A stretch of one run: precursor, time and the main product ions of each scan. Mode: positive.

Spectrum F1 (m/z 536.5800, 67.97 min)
mz <- c(519.114, 503.183, 281.128, 520.065)
intensity <- c(100, 28, 16, 9)

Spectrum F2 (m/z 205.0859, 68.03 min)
mz <- c(121.101, 135.117, 107.086, 159.117, 149.133, 188.162, 163.114, 203.087, 102.092, 167.041, 150.936, 171.894, 183.875, 110.025)
intensity <- c(100, 87, 82, 78, 77, 65, 61, 57, 57, 53, 51, 45, 41, 40)

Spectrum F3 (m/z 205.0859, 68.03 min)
mz <- c(149.004, 188.178, 187.144, 163.046, 164.198, 129.967, 135.072)
intensity <- c(100, 24, 23, 21, 11, 6, 4)

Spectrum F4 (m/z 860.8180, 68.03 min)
mz <- c(184.073, 264.269, 185.077, 262.253, 125.000)
intensity <- c(100, 68, 12, 8, 7)

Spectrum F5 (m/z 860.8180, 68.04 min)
mz <- c(842.926, 784.834, 554.628, 675.800, 264.257, 578.702, 526.548, 802.817, 580.638, 843.867, 184.013, 528.575, 552.609, 719.802, 553.724, 603.657, 801.012, 773.673, 801.841, 825.004, 575.623, 842.275)
intensity <- c(100, 73, 50, 50, 47, 42, 39, 38, 34, 31, 29, 27, 15, 14, 13, 12, 12, 11, 11, 11, 11, 10)

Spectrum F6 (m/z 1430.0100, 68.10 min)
mz <- c(852.601, 853.692, 851.693, 578.590, 824.768, 842.790, 843.744, 1096.327, 826.878, 868.917, 834.847, 1310.057, 579.735, 1374.990, 799.240, 1225.968, 850.777, 1267.181, 1093.293, 1174.064, 577.542, 1412.030)
intensity <- c(100, 79, 39, 32, 24, 16, 16, 15, 15, 14, 14, 13, 13, 12, 11, 11, 10, 10, 10, 9, 9, 9)

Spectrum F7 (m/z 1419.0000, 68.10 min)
mz <- c(1401.386, 1382.568, 843.664, 1153.005, 1383.244, 1388.654, 816.902, 1060.077, 1093.137, 772.687, 983.024, 774.788, 1357.480, 547.694, 1391.423, 1362.911, 814.840, 813.773, 765.375, 524.934, 842.734, 1149.475)
intensity <- c(100, 35, 28, 24, 24, 22, 21, 21, 19, 19, 19, 19, 19, 18, 17, 16, 16, 16, 15, 15, 15, 15)

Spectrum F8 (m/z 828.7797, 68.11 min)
mz <- c(810.897, 184.034, 522.707, 687.756, 546.703, 811.876, 392.376, 643.722, 576.503, 572.682, 559.602, 548.624, 540.665, 575.207, 185.116)
intensity <- c(100, 64, 48, 42, 15, 14, 14, 12, 8, 8, 6, 5, 5, 4, 4)

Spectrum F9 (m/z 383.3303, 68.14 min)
mz <- c(365.367, 327.173, 297.310, 247.291, 366.352)
intensity <- c(100, 8, 6, 5, 5)

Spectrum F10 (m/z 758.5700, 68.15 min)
mz <- c(184.080, 502.576, 740.840, 392.357, 503.279, 364.341, 281.169, 617.714, 739.890, 429.151, 367.383)
intensity <- c(100, 25, 24, 20, 14, 11, 10, 9, 9, 6, 5)

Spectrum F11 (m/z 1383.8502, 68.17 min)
mz <- c(781.735, 1367.163, 745.738, 802.722, 1325.176, 1324.302, 1086.174, 845.787, 782.858, 429.394, 965.864, 810.875, 1340.581, 775.685, 1106.386, 1103.216, 549.448, 1185.902, 1001.132, 1197.376, 442.121, 780.825)
intensity <- c(100, 88, 77, 59, 53, 50, 47, 46, 45, 43, 43, 40, 39, 37, 35, 35, 34, 34, 33, 33, 33, 33)

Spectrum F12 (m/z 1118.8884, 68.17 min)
mz <- c(532.355, 434.378, 490.308)
intensity <- c(100, 17, 14)

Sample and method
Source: Homo sapiens
Instrument: LTQ Orbitrap Velos
Run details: extract: MPLEx chloroform/methanol, lipid phase; material: primary human airway epithelial cells; treatment: icMERS-CoV infection; time: 36 h; method: lipidomics, positive mode, LC-MS/MS, LTQ Orbitrap Velos
Study: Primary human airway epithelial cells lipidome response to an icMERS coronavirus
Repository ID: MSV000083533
